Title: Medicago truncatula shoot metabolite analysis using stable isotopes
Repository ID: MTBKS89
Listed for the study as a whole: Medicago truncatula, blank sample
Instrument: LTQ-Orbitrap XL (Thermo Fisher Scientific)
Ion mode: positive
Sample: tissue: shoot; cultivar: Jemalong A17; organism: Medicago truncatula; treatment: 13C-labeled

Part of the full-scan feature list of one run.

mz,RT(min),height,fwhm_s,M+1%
149.103,10.41,3.1e5,7,-
152.065,10.41,2.8e5,5,-
138.049,10.41,2.7e5,5,-
295.180,10.41,2.1e5,5,-
137.045,10.41,2.1e5,5,-
150.059,10.41,2.0e5,5,-
294.177,10.41,1.9e5,5,-
224.153,10.41,1.8e5,5,-
296.184,10.41,1.6e5,7,-
355.094,10.41,1.4e5,5,-
157.071,10.41,1.3e5,5,-
278.154,10.41,1.3e5,7,-
108.066,10.41,1.3e5,5,-
218.133,10.41,1.3e5,7,-
225.157,10.41,1.2e5,5,-
293.173,10.41,1.2e5,5,-
315.115,10.43,6.9e5,7,-
207.089,10.43,5.8e5,9,-
314.112,10.43,3.0e5,7,-
157.074,10.43,2.3e5,7,-
275.144,10.43,1.5e5,40,-
158.120,10.43,1.4e5,5,-
260.144,10.46,4.1e5,9,-
263.154,10.46,3.9e5,9,-
262.151,10.46,3.0e5,9,-
265.099,10.46,2.0e5,7,-
268.109,10.46,1.9e5,9,-
243.117,10.46,1.8e5,7,-
259.140,10.46,1.7e5,7,-
246.127,10.46,1.7e5,9,-
261.147,10.46,1.6e5,7,-
156.070,10.46,1.5e5,7,-
245.124,10.46,1.4e5,7,-
169.080,10.46,1.3e5,16,-
267.106,10.46,1.3e5,7,-
154.061,10.49,4.5e5,7,-
288.175,10.49,1.5e5,12,-
291.185,10.49,1.4e5,12,-
238.075,10.55,2.3e5,9,-
241.085,10.55,2.1e5,7,-
240.081,10.55,1.7e5,9,-
326.194,10.61,2.1e5,9,-
325.191,10.61,1.9e5,9,-
324.187,10.61,1.2e5,9,-
162.076,10.64,6.2e5,12,-
206.086,10.64,5.9e5,23,-
205.082,10.64,3.2e5,21,-
207.134,10.70,2.4e5,27,-
230.074,10.70,2.4e5,21,-
319.198,10.82,4.1e5,33,-
320.201,10.85,5.0e5,31,6
216.081,10.85,4.2e5,15,-
215.078,10.85,3.9e5,15,-
220.033,10.85,2.9e5,15,-
221.037,10.85,2.8e5,15,-
214.074,10.85,2.3e5,15,-
318.195,10.85,2.2e5,33,-
219.030,10.85,1.6e5,15,-
107.070,10.98,3.6e5,14,3
129.052,10.98,1.3e5,14,-
124.097,11.01,1.7e5,14,-
152.128,11.01,1.2e5,16,-
184.058,11.18,1.8e5,14,11
137.074,11.28,4.5e5,17,-
262.160,11.50,2.2e5,30,-
264.166,11.53,1.3e5,30,-
290.191,11.53,1.3e5,20,-
245.133,11.57,2.2e5,24,-
248.143,11.57,1.6e5,22,-
265.170,11.57,1.4e5,28,-
244.130,11.57,1.3e5,28,-
270.125,11.57,1.3e5,24,-
261.156,11.57,1.3e5,32,-
247.140,11.57,1.2e5,26,-
267.115,11.60,1.9e5,24,-
206.086,11.63,5.1e5,11,-
229.071,11.69,1.3e5,22,-
205.082,11.72,3.2e5,20,-
230.074,11.72,2.8e5,22,5
137.074,11.81,4.2e5,15,-
135.067,11.87,1.3e5,24,-
262.159,11.94,3.1e5,12,-
245.133,11.94,2.3e5,10,-
267.115,11.94,2.2e5,12,-
261.156,11.94,1.9e5,10,-
244.130,11.94,1.9e5,10,-
265.170,11.94,1.8e5,10,-
264.166,11.94,1.7e5,10,-
266.112,11.94,1.5e5,10,-
269.122,11.94,1.5e5,10,-
248.143,11.94,1.4e5,12,-
247.140,11.94,1.4e5,12,-
270.125,11.94,1.3e5,10,-
263.163,11.94,1.2e5,10,-
267.101,12.04,2.7e5,12,-
268.104,12.04,2.5e5,12,-
266.098,12.04,1.9e5,12,-
265.094,12.04,1.2e5,12,-
301.082,12.08,1.4e5,60,-
156.557,12.11,1.5e5,19,-
202.180,12.11,1.2e5,9,-
236.101,12.13,6.0e5,11,-
216.126,12.13,5.7e5,13,-
215.122,12.13,5.5e5,13,-
168.077,12.13,5.2e5,13,-
450.217,12.13,5.1e5,9,48
231.146,12.13,4.9e5,11,-
449.214,12.13,4.6e5,9,83
451.220,12.13,3.9e5,9,-
214.119,12.13,3.9e5,13,-
448.713,12.13,3.7e5,9,-
342.157,12.13,3.7e5,9,-
448.211,12.13,3.6e5,9,-
342.658,12.13,3.6e5,9,70
452.223,12.13,3.5e5,9,-
341.655,12.13,3.3e5,9,-
453.226,12.13,3.0e5,9,-
341.153,12.13,2.9e5,9,-
235.601,12.13,2.2e5,13,-
230.142,12.13,2.1e5,13,-
235.097,12.13,2.1e5,11,-
447.710,12.13,2.0e5,9,-
454.230,12.13,2.0e5,11,-
235.100,12.13,1.9e5,13,-
447.208,12.13,1.6e5,9,-
213.116,12.13,1.5e5,13,-
157.059,12.13,1.4e5,21,-
455.233,12.13,1.4e5,9,-
514.194,12.13,1.4e5,13,-
260.180,12.13,1.3e5,13,-
515.197,12.13,1.3e5,13,-
261.184,12.13,1.3e5,13,-
169.080,12.16,6.5e5,13,-
344.175,12.16,4.8e5,7,-
345.178,12.16,4.5e5,9,-
343.171,12.16,3.6e5,7,-
234.598,12.16,3.4e5,13,-
346.181,12.16,2.9e5,7,-
151.070,12.16,2.9e5,13,-
167.074,12.16,2.4e5,13,-
150.067,12.16,2.4e5,13,-
234.096,12.16,2.2e5,13,-
340.652,12.16,2.1e5,9,-
337.151,12.16,1.9e5,9,-
157.560,12.16,1.8e5,19,-
233.594,12.16,1.7e5,13,35
342.168,12.16,1.6e5,9,-
262.187,12.16,1.5e5,13,-
147.552,12.16,1.2e5,17,-
148.555,12.19,1.5e5,21,-
148.053,12.19,1.3e5,19,-
323.623,12.22,1.2e5,30,-
315.612,12.29,4.1e5,7,-
316.114,12.29,3.8e5,7,28
315.111,12.29,2.8e5,7,-
316.616,12.29,2.8e5,7,38
314.609,12.29,1.8e5,7,-
273.137,12.31,6.5e5,7,-
317.191,12.31,3.9e5,9,-
294.116,12.31,3.2e5,9,-
288.157,12.31,3.0e5,7,-
272.134,12.31,2.4e5,7,-
569.255,12.31,2.1e5,7,-
286.150,12.31,2.1e5,7,-
570.259,12.31,2.0e5,7,-
157.049,12.31,1.9e5,9,-
313.100,12.31,1.8e5,9,-
156.547,12.31,1.6e5,7,-
359.096,12.31,1.5e5,7,-
312.096,12.31,1.5e5,9,-
287.153,12.31,1.4e5,7,-
358.093,12.31,1.3e5,7,-
316.188,12.31,1.3e5,9,-
229.155,12.40,1.6e5,39,19
333.144,12.44,6.8e5,10,-
330.134,12.44,5.0e5,10,-
232.980,12.44,3.5e5,8,-
186.957,12.44,3.4e5,8,-
329.131,12.44,2.4e5,10,-
138.122,12.44,1.9e5,8,-
137.119,12.44,1.5e5,8,-
158.962,12.44,1.2e5,8,-
328.127,12.44,1.2e5,10,-
291.148,12.47,2.8e5,9,-
290.145,12.47,2.0e5,9,-
292.151,12.47,1.9e5,8,-
136.116,12.50,4.7e5,6,-
175.087,12.53,1.4e5,9,-
229.119,12.53,1.2e5,9,-
230.123,12.56,1.3e5,9,-
134.109,12.59,6.6e5,8,-
321.159,12.59,3.5e5,8,-
322.163,12.59,3.4e5,8,-
320.156,12.59,2.1e5,10,-
323.166,12.59,1.7e5,8,-
170.081,12.59,1.6e5,8,-
400.222,12.59,1.3e5,8,-
253.104,12.61,1.5e5,8,-
399.219,12.61,1.3e5,8,-
117.048,12.61,1.2e5,8,-
